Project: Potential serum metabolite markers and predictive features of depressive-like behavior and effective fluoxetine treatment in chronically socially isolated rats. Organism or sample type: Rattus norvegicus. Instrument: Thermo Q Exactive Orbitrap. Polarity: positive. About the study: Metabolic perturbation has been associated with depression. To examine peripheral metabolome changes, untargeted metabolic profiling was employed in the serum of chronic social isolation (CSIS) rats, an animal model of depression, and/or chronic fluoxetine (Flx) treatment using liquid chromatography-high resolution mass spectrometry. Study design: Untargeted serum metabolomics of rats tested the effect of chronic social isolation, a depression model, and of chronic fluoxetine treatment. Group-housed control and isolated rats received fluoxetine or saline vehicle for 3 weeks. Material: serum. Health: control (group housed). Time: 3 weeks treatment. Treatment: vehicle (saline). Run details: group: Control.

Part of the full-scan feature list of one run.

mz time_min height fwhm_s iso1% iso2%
137.1070 17.45 3.1e4 53 - -
96.0573 17.45 1.9e4 43 - -
144.9819 17.50 7.0e5 26 - -
60.0558 17.50 4.0e5 204 - -
213.0978 17.50 6.1e4 10 - -
112.0993 17.50 4.5e4 16 - -
83.0410 17.50 3.6e4 20 - -
81.0471 17.50 3.1e4 16 - -
225.1956 17.50 2.2e4 36 - -
187.1261 17.50 2.1e4 33 - -
192.1015 17.50 2.1e4 152 - -
83.0576 17.56 3.5e5 30 - -
191.0763 17.56 1.2e5 40 - -
195.1601 17.56 1.0e5 16 - -
246.1330 17.56 5.3e4 59 - -
170.1285 17.56 3.3e4 158 - -
106.0861 17.56 1.9e4 46 - -
163.1074 17.72 4.0e5 13 - -
170.1648 17.72 3.3e5 17 - -
141.1132 17.72 3.0e5 20 - -
83.0686 17.72 5.9e4 46 - -
145.0969 17.72 4.9e4 33 - -
119.0602 17.72 2.3e4 56 - -
152.0360 17.72 2.2e4 83 - -
146.1649 17.78 1.5e6 59 - -
104.0704 17.78 3.1e5 290 - -
174.1121 17.78 2.5e4 185 - -
77.0911 17.78 2.3e4 59 - -
520.3093 17.78 2.3e4 27 - -
134.0810 17.78 2.1e4 40 - -
125.0758 17.78 2.0e4 43 - -
165.1119 17.78 2.0e4 106 - -
238.0821 17.78 1.9e4 60 - -
88.0505 17.83 4.0e4 610 - -
83.0491 17.83 2.2e4 50 - -
151.6253 17.89 5.3e5 17 17 -
136.0480 17.89 2.8e4 86 - -
302.2429 17.89 2.6e4 13 - -
277.2000 17.89 2.1e4 96 - -
189.1343 17.94 2.9e5 13 - -
295.1493 17.94 1.4e5 27 - -
317.1309 17.94 2.0e4 20 - -
113.0595 17.94 1.9e4 119 - -
232.1400 18.11 4.7e5 17 - -
276.1659 18.11 7.2e4 13 - -
331.1468 18.17 6.1e5 17 11 -
291.1544 18.17 3.9e5 17 14 -
353.1287 18.17 1.2e5 17 - -
273.1438 18.17 7.0e4 13 - -
83.0687 18.17 6.7e4 76 - -
90.0548 18.22 1.3e6 82 - -
132.1017 18.22 1.2e6 30 - -
64.0159 18.22 9.2e5 89 - -
139.0976 18.22 5.6e5 17 8 -
152.0703 18.22 7.0e4 494 - -
122.0842 18.22 6.5e4 178 - -
122.0711 18.22 6.4e4 17 - -
72.0444 18.22 2.4e4 139 - -
254.0935 18.22 2.4e4 241 - -
205.0412 18.22 2.3e4 115 - -
783.5689 18.22 1.9e4 30 - -
143.1177 18.28 6.2e4 498 - -
140.0704 18.28 3.7e4 69 - -
100.0788 18.28 3.0e4 23 - -
129.1044 18.28 2.4e4 116 - -
102.0337 18.28 2.4e4 63 - -
169.0969 18.28 2.1e4 142 - -
144.9819 18.33 6.9e5 47 - -
146.0809 18.33 3.5e5 132 - -
76.0392 18.33 2.3e5 207 - -
225.0865 18.33 1.9e5 626 - -
88.1119 18.33 1.5e5 165 - -
239.0967 18.33 5.3e4 102 - -
132.0806 18.33 2.3e4 175 - -
164.1067 18.33 2.2e4 175 - -
111.0439 18.33 2.0e4 145 - -
121.0839 18.33 1.9e4 109 - -
164.9298 18.33 1.9e4 63 - -
89.0708 18.39 7.2e4 511 - -
325.1596 18.39 5.8e4 13 - -
107.9667 18.39 4.4e4 102 - -
248.1598 18.44 8.3e4 13 - -
238.1150 18.44 3.0e4 132 - -
202.1910 18.44 2.7e4 13 - -
137.1071 18.44 2.0e4 109 - -
168.1016 18.44 1.9e4 105 - -
64.0159 18.50 8.6e5 112 3 -
135.0026 18.50 1.3e5 112 - -
204.1338 18.50 6.2e4 13 - -
201.9906 18.50 3.8e4 119 - -
240.1007 18.50 3.7e4 36 - -
123.0911 18.50 3.3e4 20 - -
270.9769 18.50 2.8e4 96 - -
238.0819 18.50 2.7e4 33 - -
197.1282 18.50 2.1e4 59 - -
239.1020 18.55 1.3e6 893 7 -
132.1017 18.55 1.1e6 13 - -
206.1515 18.55 8.8e5 20 19 -
130.1588 18.55 5.8e5 60 - -
70.0651 18.55 2.0e5 46 - -
112.1119 18.55 1.2e5 165 - -
75.0997 18.55 1.2e5 777 - -
110.0599 18.55 1.1e5 550 - -
161.1281 18.55 9.9e4 16 - -
393.2967 18.55 7.8e4 132 - -
164.9202 18.55 3.5e4 82 - -
155.0812 18.55 3.0e4 257 - -
115.0945 18.55 2.3e4 231 - -
152.1067 18.55 2.3e4 452 - -
149.0707 18.55 2.2e4 139 - -
189.0800 18.55 2.1e4 66 - -
106.0861 18.55 2.0e4 69 - -
187.1074 18.55 1.9e4 76 - -
188.1278 18.55 1.8e4 155 - -
83.0523 18.61 4.8e4 49 - -
146.0598 18.61 3.9e4 527 - -
126.0183 18.61 3.7e4 498 - -
83.0806 18.61 3.6e4 83 - -
269.2103 18.61 2.6e4 79 - -
108.0573 18.61 2.2e4 573 - -
156.1493 18.66 2.7e5 16 - -
148.0966 18.66 3.6e4 135 - -
209.9456 18.66 3.0e4 112 - -
158.0809 18.66 2.5e4 188 - -
132.1017 18.72 1.1e6 36 - -
144.9819 18.72 7.2e5 23 - -
130.1337 18.72 6.1e5 13 - -
117.1384 18.72 4.7e5 26 5 -
141.1132 18.72 3.3e5 138 - -
61.0286 18.72 2.0e5 353 - -
125.1071 18.72 1.3e5 695 - -
113.1071 18.72 1.2e5 13 - -
222.0675 18.72 6.7e4 669 - -
238.1089 18.72 6.4e4 86 - -
124.0585 18.72 5.4e4 514 - -
172.1441 18.72 4.9e4 36 - -
91.0946 18.72 4.0e4 465 - -
77.0700 18.72 3.7e4 607 - -
147.1619 18.72 2.3e4 135 - -
394.2997 18.72 2.2e4 115 - -
151.0306 18.72 1.9e4 254 - -
126.1024 18.77 7.6e5 16 7 -
109.0759 18.77 2.0e5 20 - -
173.1156 18.77 2.9e4 20 - -
153.1020 18.77 2.6e4 59 - -
83.0440 18.77 2.0e4 53 - -
82.9448 18.83 2.4e4 112 - -
206.0728 18.88 2.0e4 132 - -
83.0582 18.93 2.9e5 30 - -
168.0652 18.93 3.5e4 264 - -
202.1912 18.93 2.5e4 13 - -
130.0861 18.99 4.5e5 184 - -
129.1384 18.99 3.1e5 254 - -
158.9638 18.99 7.4e4 112 - -
252.1256 18.99 6.0e4 13 - -
105.0698 18.99 2.5e4 175 - -
180.1016 18.99 2.4e4 274 - -
224.0832 19.05 1.5e6 844 - -
207.0567 19.05 6.3e5 876 - -
130.1588 19.05 5.9e5 17 - -
127.0120 19.05 1.6e5 734 - -
226.9510 19.05 9.6e4 112 - -
317.2176 19.05 8.5e4 17 - -
123.0805 19.05 4.3e4 544 - -
123.0912 19.05 3.7e4 43 - -
216.9223 19.05 3.6e4 105 - -
143.1540 19.05 3.6e4 13 - -
228.2682 19.05 2.6e4 158 - -
126.1275 19.05 2.4e4 155 - -
167.1064 19.05 2.3e4 99 - -
210.1120 19.05 2.3e4 119 - -
236.1638 19.05 2.3e4 148 - -
113.9633 19.05 2.3e4 155 - -
222.1485 19.05 2.2e4 92 - -
188.0702 19.05 2.0e4 63 - -
117.0657 19.05 2.0e4 26 - -
189.0730 19.10 5.4e4 122 - -
879.9415 19.10 4.8e4 20 103 -
143.0813 19.10 3.4e4 191 - -
879.6907 19.10 3.1e4 23 - -
184.1442 19.10 2.0e4 139 - -
172.0577 19.10 1.9e4 49 - -
213.9825 19.10 1.9e4 63 - -
188.1754 19.16 8.2e5 17 - -
874.4463 19.16 4.3e5 23 68 -
171.1488 19.16 4.0e5 844 - -
874.1957 19.16 2.4e5 23 154 -
238.0889 19.16 6.7e4 62 20 -
880.1926 19.16 6.0e4 20 - -
169.1081 19.21 3.4e4 13 - -
115.0540 19.21 2.1e4 89 - -
132.1017 19.32 8.0e5 30 - -
132.9869 19.32 2.3e4 112 - -
174.1599 19.32 2.3e4 23 - -
80.9478 19.48 6.3e4 105 - -
84.0806 19.59 9.9e5 20 - -
90.0548 19.59 8.3e5 46 - -
130.1588 19.59 6.0e5 39 - -
166.0415 19.59 4.7e5 912 - -
96.0442 19.59 1.7e5 587 - -
